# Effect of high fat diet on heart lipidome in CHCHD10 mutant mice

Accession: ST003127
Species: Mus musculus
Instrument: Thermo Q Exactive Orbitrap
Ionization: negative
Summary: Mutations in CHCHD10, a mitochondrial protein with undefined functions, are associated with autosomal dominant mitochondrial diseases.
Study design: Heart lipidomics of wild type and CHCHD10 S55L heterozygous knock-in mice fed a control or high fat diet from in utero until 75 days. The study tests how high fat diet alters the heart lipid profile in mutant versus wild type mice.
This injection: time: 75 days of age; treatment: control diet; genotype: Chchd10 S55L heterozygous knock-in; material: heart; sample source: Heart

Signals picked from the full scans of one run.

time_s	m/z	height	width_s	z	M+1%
470	581.261	1.7e5	11	1	29
470	746.243	1.3e5	12	-	-
470	668.256	1.1e5	11	1	23
470	1084.560	6.5e4	8	-	-
470	1043.567	5.8e4	7	-	-
470	248.922	5.5e4	8	-	-
470	554.242	5.4e4	12	-	-
470	599.232	5.3e4	9	-	-
470	691.233	4.7e4	15	-	-
470	616.243	4.6e4	11	-	-
470	769.249	4.6e4	18	-	-
471	506.325	5.3e5	8	1	26
471	701.263	1.0e5	14	-	-
471	650.266	6.8e4	14	-	-
471	987.643	6.5e4	5	-	-
471	574.313	5.6e4	8	-	-
471	610.373	4.6e4	7	-	-
472	674.243	5.9e4	14	-	-
473	514.166	9.4e4	8	1	42
474	457.191	5.3e4	7	1	28
476	488.075	6.5e4	9	-	-
476	446.132	5.2e4	9	1	21
476	412.211	4.5e4	8	-	-
477	475.164	6.6e4	10	1	42
477	490.072	5.7e4	9	1	24
478	582.378	1.1e5	12	1	36
478	627.352	4.8e4	9	-	-
483	552.368	6.1e4	10	1	30
484	649.367	7.4e4	12	-	-
494	722.463	6.6e4	14	1	38
494	313.239	5.0e4	20	1	18
495	582.379	4.5e5	11	1	32
495	650.367	6.6e4	11	1	39
497	554.384	6.9e4	10	1	27
499	494.326	6.8e4	11	1	25
502	946.351	2.8e5	10	1	58
502	451.164	1.3e5	10	1	25
502	929.361	1.2e5	9	1	54
502	490.167	9.7e4	9	1	39
502	602.349	7.2e4	11	1	35
